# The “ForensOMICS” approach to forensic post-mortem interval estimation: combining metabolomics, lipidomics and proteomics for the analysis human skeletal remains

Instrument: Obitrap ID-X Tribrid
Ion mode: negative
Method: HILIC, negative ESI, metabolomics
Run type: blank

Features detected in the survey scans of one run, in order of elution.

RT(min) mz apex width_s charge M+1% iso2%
8.61 452.923 6.0e4 15 - - -
8.62 192.929 2.5e4 43 - - -
8.62 190.928 1.4e4 39 - - -
8.62 173.406 1.0e4 6 - - -
8.62 533.864 1.1e4 6 - - -
8.63 328.904 2.7e4 14 - - -
8.63 588.898 1.3e4 10 - - -
8.63 262.911 8.3e3 15 - - -
8.63 113.989 4.1e4 5 - - -
8.63 410.906 8.8e3 10 - - -
8.64 396.891 2.1e4 14 - - -
8.64 464.879 1.4e4 11 - - -
8.64 121.030 1.3e4 3 - - -
8.64 385.939 9.0e3 12 - - -
8.65 112.991 1.4e4 1 - - -
8.65 326.903 1.3e4 11 - - -
8.65 310.931 1.5e4 13 - - -
8.65 102.957 1.3e4 12 - - -
8.65 422.912 7.4e3 26 - - -
8.66 520.910 2.6e4 13 - - -
8.66 490.900 9.1e3 12 - - -
8.67 112.999 1.5e4 2 - - -
8.67 115.921 5.5e4 6 - - -
8.67 116.929 3.7e4 11 - - -
8.67 147.921 7.2e3 41 - - -
8.68 465.877 1.4e4 12 - - -
8.68 173.407 1.1e4 4 - - -
8.68 446.905 9.3e3 3 - - -
8.68 330.899 1.2e4 11 - - -
8.68 558.887 9.4e3 5 - - -
8.69 329.901 3.2e4 15 - - -
8.69 378.918 1.5e4 13 - - -
8.69 398.887 8.2e3 13 - - -
8.70 394.891 1.1e4 10 - - -
8.70 193.927 3.2e4 41 - - -
8.71 180.924 7.4e3 7 - - -
8.71 128.960 5.9e4 1 - - -
8.71 121.030 1.3e4 4 - - -
8.71 520.849 1.0e4 2 - - -
8.72 462.880 7.4e3 4 - - -
8.72 528.869 7.3e3 4 - - -
8.72 485.887 7.5e3 4 - - -
8.72 501.861 7.5e3 5 - - -
8.72 173.407 1.1e4 13 - - -
8.73 468.897 3.3e4 8 - - -
8.73 331.126 1.1e4 6 - - -
8.73 322.893 9.7e3 9 - - -
8.73 302.925 7.7e3 4 - - -
8.73 304.115 1.4e4 6 - - -
8.73 213.937 9.9e3 4 - - -
8.73 334.920 8.8e3 6 - - -
8.73 338.867 7.3e3 5 - - -
8.73 410.865 7.3e3 2 - - -
8.74 112.981 1.3e4 5 - - -
8.74 282.906 1.2e4 3 - - -
8.74 433.873 1.2e4 4 - - -
8.74 412.865 1.1e4 6 - - -
8.74 449.847 1.0e4 3 - - -
8.74 297.898 8.6e3 3 - - -
8.74 267.036 8.4e3 7 - - -
8.74 372.046 7.5e3 8 - - -
8.74 346.937 7.2e3 7 - - -
8.74 280.908 6.2e4 4 - - -
8.74 196.947 3.1e4 5 - - -
8.74 432.857 2.6e4 3 - - -
8.74 500.845 2.4e4 3 - - -
8.74 365.886 1.8e4 4 - - -
8.74 413.863 1.5e4 6 - - -
8.74 568.832 1.4e4 3 - - -
8.74 345.875 1.2e4 6 - - -
8.74 145.950 1.2e4 4 - - -
8.74 344.877 9.4e3 6 - - -
8.74 476.856 9.3e3 3 - - -
8.74 481.851 8.3e3 7 - - -
8.74 408.868 8.1e3 4 - - -
8.74 381.860 7.6e3 2 - - -
8.74 544.843 7.3e3 4 - - -
8.75 364.870 3.1e4 3 - - -
8.75 296.882 1.5e4 2 - - -
8.75 221.031 1.5e4 5 - - -
8.75 212.921 1.0e4 2 - - -
8.75 448.831 9.9e3 2 - - -
8.75 434.855 8.8e3 2 - - -
8.75 380.843 7.5e3 2 - - -
8.75 366.868 7.2e3 3 - - -
8.75 416.883 5.4e4 4 - - -
8.75 484.871 3.7e4 5 - - -
8.75 162.940 2.1e4 5 - - -
8.75 281.924 1.5e4 6 - - -
8.75 266.932 1.2e4 6 - - -
8.75 516.819 8.9e3 3 - - -
8.75 474.842 7.9e3 4 - - -
8.76 400.909 5.5e4 8 - - -
8.76 392.894 1.3e4 7 - - -
8.76 418.881 1.0e4 3 - - -
8.76 515.328 8.4e3 6 - - -
8.76 406.854 8.1e3 5 - - -
8.76 265.938 7.3e3 5 - - -
8.76 349.912 2.2e4 7 - - -
8.76 552.858 1.7e4 6 - - -
